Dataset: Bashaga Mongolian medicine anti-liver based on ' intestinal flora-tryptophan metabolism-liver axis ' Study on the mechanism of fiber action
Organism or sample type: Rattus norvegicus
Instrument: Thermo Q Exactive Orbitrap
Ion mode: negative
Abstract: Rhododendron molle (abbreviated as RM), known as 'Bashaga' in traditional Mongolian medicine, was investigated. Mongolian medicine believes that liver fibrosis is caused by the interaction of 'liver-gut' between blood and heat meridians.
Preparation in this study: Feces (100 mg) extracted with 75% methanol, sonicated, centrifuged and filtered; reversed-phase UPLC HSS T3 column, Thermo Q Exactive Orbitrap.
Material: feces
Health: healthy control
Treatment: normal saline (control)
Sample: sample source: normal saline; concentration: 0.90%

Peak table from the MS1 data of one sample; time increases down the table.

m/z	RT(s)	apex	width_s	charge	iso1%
393.195	215	8.8e5	21	1	25
403.234	215	7.1e5	21	1	26
291.091	215	5.4e5	11	-	-
187.097	218	2.2e7	9	1	9
345.228	218	4.7e6	13	1	19
423.275	218	1.7e6	15	1	30
271.192	218	1.7e6	9	1	16
125.096	218	1.6e6	6	-	-
389.164	218	1.3e6	17	1	25
319.122	218	1.2e6	9	-	-
393.065	218	9.9e5	11	-	-
491.286	218	9.2e5	13	-	-
527.323	218	8.5e5	21	1	34
337.166	218	7.1e5	11	-	-
315.181	218	6.4e5	23	-	-
401.218	218	5.5e5	17	-	-
231.123	218	5.1e5	11	-	-
209.080	218	4.8e5	11	-	-
297.077	220	2.5e6	8	-	-
317.197	220	1.8e6	11	1	15
195.102	220	1.8e6	8	-	-
387.148	220	1.3e6	8	1	19
287.129	220	1.3e6	8	-	-
439.187	220	1.1e6	6	-	-
389.255	220	1.1e6	15	1	18
271.155	220	1.1e6	26	-	-
492.297	220	9.8e5	8	1	44
210.077	220	9.7e5	8	-	-
387.239	220	9.4e5	24	1	20
391.180	220	9.3e5	8	-	-
339.181	220	9.1e5	13	1	20
378.120	220	8.0e5	13	-	-
502.183	220	6.9e5	6	-	-
479.301	220	6.1e5	22	1	34
132.867	220	6.0e5	22	-	-
341.197	220	5.8e5	28	-	-
513.344	220	5.8e5	22	1	30
365.197	220	5.7e5	15	-	-
381.228	220	5.7e5	11	1	27
511.328	220	5.7e5	39	1	30
503.301	220	5.5e5	21	1	39
243.160	220	5.5e5	8	-	-
472.245	220	5.2e5	8	-	-
269.140	220	5.1e5	23	-	-
235.064	220	4.8e5	8	-	-
303.218	222	1.7e6	9	1	18
349.202	222	1.3e6	13	1	24
481.317	222	8.3e5	13	1	26
265.145	222	8.1e5	11	1	17
485.222	222	7.2e5	19	1	32
313.108	226	6.1e6	11	1	19
199.097	226	1.5e6	9	-	-
385.133	226	1.4e6	11	1	20
237.113	226	1.1e6	9	-	-
227.092	226	6.0e5	13	-	-
301.145	226	5.7e5	11	-	-
155.107	226	5.1e5	11	-	-
376.104	228	5.5e6	9	1	20
467.265	228	7.8e5	17	1	28
393.276	228	6.3e5	9	-	-
439.282	228	4.8e5	9	-	-
201.113	230	1.2e7	9	1	11
363.145	230	2.5e6	9	1	19
489.322	230	2.5e6	11	1	27
673.291	230	1.6e6	7	1	43
421.260	230	1.5e6	13	1	32
487.307	233	1.1e6	11	1	32
423.287	233	9.5e5	9	1	25
567.263	233	7.9e5	11	1	33
365.197	233	6.7e5	11	-	-
187.860	237	1.6e6	9	-	-
146.965	237	1.1e6	15	-	-
189.857	237	1.0e6	9	-	-
423.275	239	5.8e6	9	1	26
469.281	239	3.4e6	9	1	24
403.270	239	6.8e5	11	1	21
498.289	239	4.8e5	9	1	38
137.023	241	5.2e5	13	-	-
285.113	243	3.2e6	11	1	19
251.129	243	5.5e5	11	-	-
409.190	246	1.7e6	24	1	19
141.867	246	1.2e6	11	-	-
305.187	246	7.8e5	9	-	-
327.218	246	7.4e5	9	1	22
391.180	246	5.7e5	11	1	19
473.327	246	4.8e5	9	-	-
373.260	246	4.8e5	37	1	18
407.280	248	7.4e6	9	1	26
331.249	248	2.4e6	9	1	21
405.265	248	1.5e6	9	1	24
407.174	248	9.5e5	13	1	18
143.864	248	8.1e5	11	-	-
215.128	248	7.0e5	9	-	-
244.044	248	7.0e5	7	1	22
341.197	248	6.6e5	9	1	19
517.099	248	5.4e5	7	-	-
329.233	254	1.7e6	11	1	18
227.128	257	8.7e5	11	1	13
393.195	259	1.8e6	13	1	19
301.202	259	1.2e6	11	1	19
